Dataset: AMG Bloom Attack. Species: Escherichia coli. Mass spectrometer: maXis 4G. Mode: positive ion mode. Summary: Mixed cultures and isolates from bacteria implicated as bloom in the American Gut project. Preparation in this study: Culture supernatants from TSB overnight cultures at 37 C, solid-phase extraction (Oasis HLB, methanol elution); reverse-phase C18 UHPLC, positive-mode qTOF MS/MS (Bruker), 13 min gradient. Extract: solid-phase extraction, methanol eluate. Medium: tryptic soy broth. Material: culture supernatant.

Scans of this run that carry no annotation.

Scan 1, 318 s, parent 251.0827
251.0856 Th / 100, 236.0443 Th / 11, 234.0632 Th / 17, 225.7422 Th / 5, 224.1008 Th / 11, 223.9599 Th / 9, 223.0996 Th / 7, 213.0785 Th / 6, 195.0627 Th / 8, 194.0807 Th / 16, 178.0867 Th / 28, 178.0424 Th / 8, 162.0608 Th / 6, 129.0440 Th / 9, 127.0414 Th / 8, 125.0382 Th / 7, 112.0807 Th / 8, 110.0421 Th / 74, 95.0329 Th / 6, 93.0191 Th / 21, 86.0655 Th / 7, 83.0359 Th / 6, 82.0262 Th / 6

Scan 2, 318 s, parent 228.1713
228.1738 Th / 100, 212.0558 Th / 5, 211.0528 Th / 7, 187.0347 Th / 8, 183.0958 Th / 6, 182.1113 Th / 6, 182.0778 Th / 4, 181.0499 Th / 48, 181.0138 Th / 11, 173.9248 Th / 8, 171.0439 Th / 4, 168.0223 Th / 7, 163.0289 Th / 7, 157.9465 Th / 4, 153.0189 Th / 9, 139.9613 Th / 8, 125.0343 Th / 7, 116.9071 Th / 8, 97.0377 Th / 5, 88.0516 Th / 10, 86.0815 Th / 5, 84.0554 Th / 14, 84.0196 Th / 7, 83.0274 Th / 9

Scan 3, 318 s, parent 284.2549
284.2575 Th / 100, 278.9788 Th / 4, 250.0615 Th / 6, 245.0680 Th / 6, 244.9930 Th / 6, 244.0693 Th / 5, 235.8207 Th / 7, 230.9058 Th / 9, 217.0729 Th / 6, 203.0562 Th / 5, 199.0504 Th / 6, 167.0469 Th / 6, 160.0077 Th / 6, 156.0232 Th / 5, 150.0152 Th / 6, 142.0622 Th / 6, 129.0500 Th / 4, 116.9423 Th / 5, 113.1009 Th / 6, 84.9370 Th / 10

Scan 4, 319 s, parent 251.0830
251.0810 Th / 100, 234.0998 Th / 7, 229.0383 Th / 11, 228.0465 Th / 9, 227.0523 Th / 9, 223.0921 Th / 11, 211.0856 Th / 4, 208.0330 Th / 6, 199.0450 Th / 6, 193.0331 Th / 8, 185.0712 Th / 6, 178.0461 Th / 5, 175.0936 Th / 7, 160.9179 Th / 4, 159.9262 Th / 5, 138.0175 Th / 8, 124.0502 Th / 5, 122.0483 Th / 7, 121.0066 Th / 6, 120.0223 Th / 6, 110.0403 Th / 84, 94.9883 Th / 10, 93.0440 Th / 4, 93.0172 Th / 5, 86.0699 Th / 8, 84.0152 Th / 9

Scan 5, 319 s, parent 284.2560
284.2549 Th / 100, 280.9429 Th / 9, 277.8355 Th / 3, 262.9708 Th / 8, 245.0676 Th / 6, 214.9637 Th / 6, 211.0826 Th / 6, 205.0537 Th / 8, 196.9678 Th / 6, 192.8236 Th / 8, 182.0634 Th / 4, 177.1157 Th / 7, 153.0851 Th / 9, 137.0236 Th / 11, 135.0046 Th / 10, 120.9314 Th / 9, 118.9025 Th / 7, 111.0428 Th / 7, 110.0410 Th / 7, 109.0741 Th / 6, 93.0201 Th / 8, 87.0333 Th / 10, 85.0683 Th / 6

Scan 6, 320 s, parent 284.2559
284.2550 Th / 100, 280.8641 Th / 11, 270.0681 Th / 13, 269.1400 Th / 12, 254.2497 Th / 15, 250.0541 Th / 16, 248.1723 Th / 9, 244.0697 Th / 10, 240.2048 Th / 11, 203.8828 Th / 14, 199.0310 Th / 13, 198.0923 Th / 15, 191.1312 Th / 14, 169.9781 Th / 11, 167.0999 Th / 15, 150.9466 Th / 8, 127.0026 Th / 8, 98.0381 Th / 15, 85.0773 Th / 12

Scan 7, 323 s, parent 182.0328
182.0329 Th / 100, 168.9962 Th / 11, 165.0300 Th / 13, 164.0256 Th / 9, 159.9946 Th / 15, 156.0816 Th / 7, 156.0246 Th / 6, 155.0836 Th / 22, 153.0950 Th / 9, 147.0523 Th / 20, 140.0304 Th / 17, 139.0507 Th / 8, 125.0375 Th / 11, 124.0786 Th / 10, 111.0621 Th / 10, 85.0525 Th / 10

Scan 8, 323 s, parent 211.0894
211.0892 Th / 100, 195.0752 Th / 1, 194.0644 Th / 1, 185.1092 Th / 1, 183.0986 Th / 9, 166.0788 Th / 4, 165.0960 Th / 1, 165.0564 Th / 1, 159.0211 Th / 2, 155.8241 Th / 1, 155.1153 Th / 2, 155.0460 Th / 3, 154.9100 Th / 2, 154.0266 Th / 4, 153.0215 Th / 1, 141.0636 Th / 2, 140.1082 Th / 1, 140.0774 Th / 1, 138.0914 Th / 8, 127.0531 Th / 3, 114.0605 Th / 1, 110.0275 Th / 1, 108.0388 Th / 1, 99.0329 Th / 1, 98.0341 Th / 8, 87.0754 Th / 1, 86.0729 Th / 19

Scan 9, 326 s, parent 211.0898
211.0900 Th / 100, 194.0700 Th / 1, 184.1036 Th / 1, 183.1014 Th / 5, 180.0236 Th / 1, 168.0072 Th / 1, 166.0774 Th / 1, 155.1150 Th / 2, 154.0347 Th / 4, 153.0215 Th / 1, 147.9452 Th / 1, 139.0611 Th / 1, 138.0945 Th / 6, 136.0785 Th / 1, 127.0493 Th / 1, 126.0938 Th / 2, 124.0476 Th / 1, 114.0625 Th / 1, 114.0227 Th / 1, 111.9966 Th / 1, 111.0887 Th / 1, 110.0343 Th / 1, 98.0315 Th / 4, 97.0401 Th / 1, 95.0358 Th / 1, 86.0738 Th / 15

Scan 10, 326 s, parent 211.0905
211.0898 Th / 100, 205.8776 Th / 1, 195.9724 Th / 1, 195.0578 Th / 1, 195.0433 Th / 1, 185.1002 Th / 1, 184.1086 Th / 2, 183.1018 Th / 4, 167.1151 Th / 2, 156.1032 Th / 1, 155.1125 Th / 1, 154.0329 Th / 5, 154.0112 Th / 1, 153.0234 Th / 3, 148.9761 Th / 2, 141.0151 Th / 2, 138.0981 Th / 2, 127.0318 Th / 2, 125.9523 Th / 1, 121.0479 Th / 1, 110.0264 Th / 2, 98.0335 Th / 11, 86.0732 Th / 17, 86.0311 Th / 1, 81.0132 Th / 2

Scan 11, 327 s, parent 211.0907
211.0901 Th / 100, 194.0954 Th / 1, 191.9923 Th / 1, 191.0337 Th / 1, 184.1035 Th / 1, 183.7964 Th / 1, 183.1019 Th / 7, 182.9535 Th / 2, 170.0326 Th / 2, 154.0294 Th / 6, 153.0242 Th / 3, 151.0082 Th / 2, 139.0919 Th / 2, 138.0902 Th / 5, 136.0533 Th / 1, 127.0519 Th / 2, 123.0089 Th / 1, 110.0315 Th / 2, 100.0527 Th / 2, 98.0320 Th / 5, 87.0770 Th / 1, 86.0732 Th / 21, 83.0622 Th / 2, 83.0269 Th / 1

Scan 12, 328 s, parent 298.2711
298.2734 Th / 100, 279.1972 Th / 7, 279.1592 Th / 16, 266.9830 Th / 8, 257.1891 Th / 15, 254.9320 Th / 8, 249.0262 Th / 6, 246.2736 Th / 6, 224.9859 Th / 4, 221.1703 Th / 7, 213.0243 Th / 9, 212.0973 Th / 16, 201.0343 Th / 9, 199.0283 Th / 7, 188.0178 Th / 9, 183.0614 Th / 6, 135.0823 Th / 7, 120.9538 Th / 7, 113.0665 Th / 8, 86.0673 Th / 8, 85.0803 Th / 12, 83.0645 Th / 7

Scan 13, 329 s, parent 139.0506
139.0519 Th / 100, 121.0443 Th / 57, 116.9423 Th / 9, 109.0468 Th / 25

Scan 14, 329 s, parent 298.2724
298.2714 Th / 100, 294.9505 Th / 8, 282.8014 Th / 7, 281.9874 Th / 7, 281.0413 Th / 11, 276.6916 Th / 18, 270.0916 Th / 14, 263.1642 Th / 8, 257.1805 Th / 7, 254.9707 Th / 9, 253.0578 Th / 8, 245.1647 Th / 12, 244.9669 Th / 17, 219.0012 Th / 15, 211.0880 Th / 7, 208.0298 Th / 7, 197.0755 Th / 6, 180.0340 Th / 15, 168.0833 Th / 12, 113.1049 Th / 12, 85.0761 Th / 26

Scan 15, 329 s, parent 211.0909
211.0908 Th / 100, 196.0839 Th / 2, 195.0753 Th / 1, 194.0486 Th / 1, 189.9626 Th / 1, 185.9017 Th / 2, 183.1033 Th / 7, 169.9439 Th / 1, 169.0330 Th / 1, 167.1165 Th / 1, 167.0878 Th / 1, 166.9410 Th / 1, 166.0758 Th / 1, 155.1132 Th / 3, 155.0318 Th / 2, 154.0356 Th / 7, 153.0242 Th / 1, 139.0742 Th / 1, 138.0920 Th / 9, 125.9516 Th / 1, 123.0446 Th / 1, 114.0621 Th / 2, 110.0307 Th / 1, 98.0354 Th / 7, 86.0741 Th / 11

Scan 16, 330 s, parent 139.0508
139.0503 Th / 100, 121.0462 Th / 23, 109.0462 Th / 34, 80.9288 Th / 8

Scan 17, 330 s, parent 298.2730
298.2737 Th / 100, 281.0077 Th / 9, 277.8564 Th / 9, 275.7005 Th / 3, 275.0234 Th / 8, 274.9912 Th / 6, 265.0891 Th / 6, 258.2120 Th / 5, 257.1831 Th / 10, 251.8412 Th / 10, 245.1053 Th / 6, 234.9303 Th / 11, 223.1212 Th / 11, 219.1627 Th / 6, 212.1838 Th / 6, 211.0163 Th / 7, 196.0473 Th / 9, 195.7969 Th / 4, 168.0670 Th / 5, 165.0916 Th / 8, 158.0542 Th / 4, 156.1391 Th / 4, 121.0712 Th / 5, 116.9423 Th / 5, 114.9665 Th / 3, 113.1041 Th / 6, 113.0296 Th / 6, 109.0731 Th / 7, 99.9567 Th / 9, 99.0905 Th / 6, 97.0790 Th / 6, 84.9368 Th / 5

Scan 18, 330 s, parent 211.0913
211.0916 Th / 100, 195.0763 Th / 1, 192.8457 Th / 1, 192.1113 Th / 2, 184.1057 Th / 2, 183.1055 Th / 8, 182.0796 Th / 2, 171.0757 Th / 2, 170.9675 Th / 1, 167.1112 Th / 4, 167.0858 Th / 2, 167.0210 Th / 1, 166.0748 Th / 2, 155.1102 Th / 4, 154.0383 Th / 3, 153.0283 Th / 3, 140.1091 Th / 1, 139.0873 Th / 1, 138.0904 Th / 2, 125.0378 Th / 1, 114.0611 Th / 3, 110.0292 Th / 1, 98.0343 Th / 3, 86.0743 Th / 22

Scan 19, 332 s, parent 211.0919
211.0918 Th / 100, 193.0858 Th / 2, 183.1017 Th / 8, 168.9666 Th / 2, 155.1146 Th / 2, 155.0315 Th / 1, 154.0328 Th / 5, 152.9621 Th / 1, 139.0962 Th / 2, 138.0939 Th / 8, 136.0437 Th / 2, 126.0457 Th / 1, 126.0110 Th / 2, 120.9751 Th / 2, 115.0670 Th / 2, 114.0613 Th / 10, 98.0344 Th / 5, 94.0378 Th / 2, 86.0751 Th / 17

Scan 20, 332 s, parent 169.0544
169.0552 Th / 100, 163.0248 Th / 10, 154.0156 Th / 8, 148.9265 Th / 10, 143.0827 Th / 9, 141.0718 Th / 10, 141.0546 Th / 7, 127.0442 Th / 7, 116.0010 Th / 4, 107.0459 Th / 12, 98.0324 Th / 11, 86.0741 Th / 5, 85.0530 Th / 8, 84.9392 Th / 9

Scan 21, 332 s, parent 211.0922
211.0932 Th / 100, 190.0378 Th / 2, 189.0320 Th / 3, 185.1224 Th / 2, 184.1106 Th / 2, 184.0305 Th / 1, 183.1061 Th / 5, 182.1497 Th / 2, 169.0351 Th / 2, 168.0990 Th / 1, 166.0802 Th / 1, 162.0611 Th / 2, 157.1616 Th / 2, 155.1165 Th / 5, 155.0394 Th / 2, 154.0366 Th / 8, 154.0167 Th / 1, 153.0252 Th / 3, 139.0506 Th / 1, 138.0894 Th / 3, 136.9348 Th / 2, 127.0556 Th / 2, 114.0618 Th / 4, 113.0388 Th / 2, 101.9259 Th / 2, 99.0353 Th / 2, 98.0364 Th / 12, 86.0752 Th / 18

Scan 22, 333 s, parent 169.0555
169.0532 Th / 100, 166.0257 Th / 11, 142.0748 Th / 12, 127.0087 Th / 13, 126.0257 Th / 7, 114.0770 Th / 7, 111.0895 Th / 9, 109.0517 Th / 12, 100.9991 Th / 4, 97.9975 Th / 9, 97.0763 Th / 11, 84.9316 Th / 12

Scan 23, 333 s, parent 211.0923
211.0925 Th / 100, 196.0476 Th / 1, 194.0753 Th / 3, 191.9760 Th / 1, 184.0969 Th / 2, 183.1066 Th / 10, 168.0340 Th / 1, 155.1155 Th / 4, 155.0392 Th / 2, 154.0337 Th / 6, 153.0292 Th / 1, 148.9800 Th / 1, 142.0794 Th / 2, 138.0918 Th / 1, 127.0575 Th / 1, 114.0617 Th / 2, 99.0377 Th / 3, 98.0350 Th / 9, 87.0795 Th / 2, 86.0731 Th / 12

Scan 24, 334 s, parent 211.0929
211.0934 Th / 100, 189.0436 Th / 1, 188.8687 Th / 1, 184.1073 Th / 1, 183.1019 Th / 6, 178.9841 Th / 1, 175.0710 Th / 1, 168.0889 Th / 1, 162.0658 Th / 1, 156.0110 Th / 1, 155.1056 Th / 1, 154.0349 Th / 3, 150.0184 Th / 1, 146.0464 Th / 1, 140.1132 Th / 1, 138.0944 Th / 4, 126.0479 Th / 1, 125.9514 Th / 1, 115.0686 Th / 1, 114.0620 Th / 1, 98.0349 Th / 6, 97.0287 Th / 1, 87.0743 Th / 1, 86.0743 Th / 10, 84.0181 Th / 1

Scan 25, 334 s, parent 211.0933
211.0929 Th / 100, 194.0790 Th / 1, 189.0343 Th / 1, 183.1045 Th / 8, 181.1249 Th / 1, 180.0264 Th / 1, 174.8539 Th / 1, 164.9624 Th / 1, 155.1176 Th / 1, 154.0386 Th / 8, 151.0363 Th / 1, 150.9611 Th / 1, 139.1081 Th / 1, 138.0949 Th / 4, 136.0860 Th / 1, 129.0728 Th / 1, 125.0458 Th / 1, 124.0002 Th / 1, 114.0619 Th / 2, 111.0867 Th / 1, 110.9546 Th / 1, 110.0325 Th / 1, 98.0349 Th / 6, 97.9657 Th / 1, 97.0115 Th / 1, 87.0761 Th / 1, 86.0741 Th / 13, 84.0535 Th / 1

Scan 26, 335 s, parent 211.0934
211.0939 Th / 100, 189.0380 Th / 2, 186.9393 Th / 1, 183.1035 Th / 11, 173.0870 Th / 1, 169.0339 Th / 2, 167.1131 Th / 1, 166.0829 Th / 2, 155.1150 Th / 2, 155.0412 Th / 1, 154.0360 Th / 6, 153.0224 Th / 1, 152.0637 Th / 1, 151.9216 Th / 2, 151.0516 Th / 1, 150.9937 Th / 1, 140.1135 Th / 1, 139.1038 Th / 3, 138.1288 Th / 2, 138.0927 Th / 8, 137.0411 Th / 2, 114.0602 Th / 2, 111.0164 Th / 1, 99.0381 Th / 2, 98.9491 Th / 1, 98.0359 Th / 7, 87.0743 Th / 1, 86.0761 Th / 17

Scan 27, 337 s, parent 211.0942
211.0938 Th / 100, 195.0442 Th / 1, 187.0728 Th / 1, 184.1118 Th / 4, 183.1039 Th / 5, 154.0367 Th / 11, 149.0649 Th / 1, 138.0918 Th / 5, 115.0816 Th / 1, 114.0645 Th / 3, 110.0347 Th / 3, 98.0338 Th / 8, 92.9978 Th / 2, 86.0762 Th / 12, 84.9398 Th / 1, 83.0651 Th / 2, 82.9580 Th / 2

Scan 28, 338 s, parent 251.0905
251.0911 Th / 100, 237.9811 Th / 4, 234.0694 Th / 3, 225.7831 Th / 2, 224.8840 Th / 4, 223.0875 Th / 3, 222.0824 Th / 2, 211.0923 Th / 5, 210.8728 Th / 6, 207.0828 Th / 4, 206.0795 Th / 3, 205.0898 Th / 3, 203.8284 Th / 2, 202.0525 Th / 3, 196.9550 Th / 4, 195.0775 Th / 6, 194.9400 Th / 3, 189.9962 Th / 2, 178.0851 Th / 3, 166.0388 Th / 8, 165.0323 Th / 4, 161.0606 Th / 2, 141.9853 Th / 4, 136.0408 Th / 5, 133.0721 Th / 4, 126.0605 Th / 4, 125.0427 Th / 7, 124.0940 Th / 2, 114.0779 Th / 4, 112.0725 Th / 4, 111.0869 Th / 3, 110.0455 Th / 14, 107.0267 Th / 3, 101.0856 Th / 4, 96.0245 Th / 6, 86.0764 Th / 7

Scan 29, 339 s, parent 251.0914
251.0949 Th / 100, 236.0582 Th / 6, 227.0658 Th / 7, 224.1027 Th / 6, 224.0581 Th / 5, 223.1016 Th / 4, 211.0957 Th / 8, 206.0787 Th / 4, 206.0296 Th / 2, 195.0682 Th / 3, 193.0375 Th / 3, 185.9585 Th / 7, 179.0943 Th / 5, 178.0921 Th / 6, 174.8143 Th / 6, 170.0853 Th / 5, 151.9771 Th / 4, 147.0704 Th / 3, 140.0302 Th / 6, 134.0409 Th / 3, 133.0467 Th / 6, 120.0539 Th / 6, 110.0445 Th / 40, 107.0615 Th / 4, 99.0388 Th / 5, 98.9620 Th / 4, 98.0343 Th / 4, 90.0149 Th / 5, 86.0767 Th / 6, 84.0622 Th / 5, 81.0250 Th / 5

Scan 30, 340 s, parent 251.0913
251.0895 Th / 100, 242.8398 Th / 7, 237.0597 Th / 9, 234.0625 Th / 7, 233.0892 Th / 6, 233.0681 Th / 5, 228.1274 Th / 12, 223.0937 Th / 13, 222.1528 Th / 7, 220.9481 Th / 10, 216.0423 Th / 10, 213.1137 Th / 6, 211.0961 Th / 26, 208.0500 Th / 7, 206.9674 Th / 6, 206.0927 Th / 7, 205.0895 Th / 6, 204.8692 Th / 7, 195.0621 Th / 11, 194.9700 Th / 8, 187.9190 Th / 6, 183.0931 Th / 10, 178.0950 Th / 9, 170.0209 Th / 7, 166.0255 Th / 19, 160.0748 Th / 8, 151.1964 Th / 5, 149.0235 Th / 10, 125.0451 Th / 6, 111.0487 Th / 15, 110.0425 Th / 21, 80.0223 Th / 6

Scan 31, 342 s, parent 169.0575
169.0586 Th / 100, 157.0017 Th / 13, 155.0209 Th / 17, 151.0727 Th / 14, 147.9877 Th / 11, 141.9428 Th / 8, 110.9470 Th / 5, 98.0749 Th / 14, 87.9406 Th / 15, 84.9415 Th / 21

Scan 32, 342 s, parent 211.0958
211.0966 Th / 100, 209.0749 Th / 1, 197.0845 Th / 1, 196.0816 Th / 2, 194.0517 Th / 2, 183.1062 Th / 6, 182.9301 Th / 1, 171.0646 Th / 2, 167.1186 Th / 1, 166.0839 Th / 2, 156.1273 Th / 2, 156.0365 Th / 2, 155.1160 Th / 1, 155.0435 Th / 2, 154.0351 Th / 10, 140.1099 Th / 1, 139.0893 Th / 1, 138.0956 Th / 7, 135.0625 Th / 1, 127.0591 Th / 2, 114.0302 Th / 2, 113.0409 Th / 1, 112.0032 Th / 2, 99.9280 Th / 1, 98.0363 Th / 14, 86.0755 Th / 14, 84.0472 Th / 3

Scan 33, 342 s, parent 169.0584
169.0569 Th / 100, 151.0550 Th / 4, 150.0807 Th / 10, 148.9280 Th / 4, 148.0078 Th / 9, 141.0726 Th / 4, 136.0572 Th / 9, 122.0751 Th / 9, 116.9665 Th / 9, 99.0307 Th / 9

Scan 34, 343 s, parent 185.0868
185.0844 Th / 100, 182.0341 Th / 10, 179.9756 Th / 7, 176.9935 Th / 7, 166.9152 Th / 8, 163.9287 Th / 12, 162.9612 Th / 5, 162.9347 Th / 6, 161.9314 Th / 11, 153.0017 Th / 10, 151.0880 Th / 8, 150.9830 Th / 7, 148.9947 Th / 10, 142.1871 Th / 6, 141.9907 Th / 4, 140.0718 Th / 28, 132.9401 Th / 16, 129.0376 Th / 8, 125.9585 Th / 5, 122.8888 Th / 7, 117.9402 Th / 12, 116.9524 Th / 12, 116.9339 Th / 10, 115.9402 Th / 18, 114.9285 Th / 17, 112.0779 Th / 7, 111.0506 Th / 7, 102.9834 Th / 9, 87.0774 Th / 8, 84.9406 Th / 5

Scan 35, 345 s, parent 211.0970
211.0974 Th / 100, 209.0846 Th / 1, 201.8676 Th / 2, 194.0130 Th / 2, 193.0596 Th / 1, 187.9803 Th / 1, 187.0325 Th / 2, 185.1275 Th / 1, 183.1094 Th / 3, 176.0481 Th / 1, 175.0835 Th / 2, 167.1090 Th / 1, 155.1209 Th / 1, 154.0432 Th / 3, 154.0250 Th / 1, 143.9631 Th / 1, 138.0954 Th / 2, 137.0389 Th / 2, 136.0640 Th / 1, 123.0126 Th / 1, 114.0635 Th / 3, 112.0045 Th / 2, 109.0639 Th / 1, 98.0364 Th / 5, 97.0047 Th / 1, 86.0763 Th / 16

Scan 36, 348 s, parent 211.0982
211.0994 Th / 100, 208.9752 Th / 1, 201.0361 Th / 1, 196.9842 Th / 1, 184.1067 Th / 2, 183.1077 Th / 10, 180.0238 Th / 2, 169.0364 Th / 1, 167.1176 Th / 1, 166.0832 Th / 2, 155.1251 Th / 6, 154.0402 Th / 12, 143.9658 Th / 5, 140.0223 Th / 2, 138.0948 Th / 4, 127.0599 Th / 4, 116.0452 Th / 2, 114.0652 Th / 4, 111.0555 Th / 2, 98.0390 Th / 17, 86.0778 Th / 15

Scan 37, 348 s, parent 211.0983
211.0983 Th / 100, 201.0877 Th / 1, 191.1380 Th / 1, 186.0579 Th / 1, 185.1245 Th / 2, 184.1100 Th / 1, 183.1086 Th / 6, 155.1620 Th / 1, 155.1277 Th / 1, 155.0440 Th / 1, 154.0450 Th / 4, 142.9594 Th / 1, 141.0671 Th / 1, 138.0942 Th / 5, 126.0477 Th / 1, 126.0279 Th / 1, 123.0597 Th / 1, 115.0629 Th / 2, 114.0683 Th / 3, 99.0400 Th / 1, 98.0369 Th / 7, 87.0821 Th / 2, 86.0772 Th / 17

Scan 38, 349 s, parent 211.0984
211.0987 Th / 100, 193.1188 Th / 1, 193.0773 Th / 1, 184.1095 Th / 1, 183.1098 Th / 4, 166.9242 Th / 1, 165.1043 Th / 1, 156.1281 Th / 1, 155.1169 Th / 1, 154.0427 Th / 2, 153.0150 Th / 1, 140.1123 Th / 1, 138.0975 Th / 3, 126.9615 Th / 1, 125.0343 Th / 2, 116.9604 Th / 2, 114.0677 Th / 3, 112.0612 Th / 1, 110.0485 Th / 1, 102.9245 Th / 1, 98.0491 Th / 1, 98.0338 Th / 3, 98.0197 Th / 3, 87.0812 Th / 1, 86.0775 Th / 15, 84.0682 Th / 2

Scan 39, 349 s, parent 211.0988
211.0988 Th / 100, 189.0410 Th / 1, 184.1069 Th / 1, 183.1104 Th / 9, 166.0867 Th / 1, 157.0500 Th / 1, 155.1220 Th / 1, 154.0430 Th / 6, 154.0133 Th / 1, 149.0317 Th / 1, 138.0962 Th / 4, 132.9686 Th / 1, 125.0442 Th / 1, 115.0683 Th / 1, 114.0849 Th / 1, 114.0679 Th / 2, 98.0380 Th / 6, 87.0833 Th / 2, 86.0777 Th / 12, 82.9591 Th / 1, 80.9226 Th / 1

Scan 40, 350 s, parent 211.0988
211.0993 Th / 100, 195.0529 Th / 1, 193.0826 Th / 1, 193.0532 Th / 1, 183.1870 Th / 1, 183.1094 Th / 16, 180.0471 Th / 1, 170.1394 Th / 2, 159.0793 Th / 1, 155.1180 Th / 1, 154.0399 Th / 5, 142.9390 Th / 1, 138.0967 Th / 9, 124.9968 Th / 1, 124.9674 Th / 1, 114.0675 Th / 8, 114.0479 Th / 1, 99.0440 Th / 2, 98.0363 Th / 5, 86.0776 Th / 12, 84.9456 Th / 1
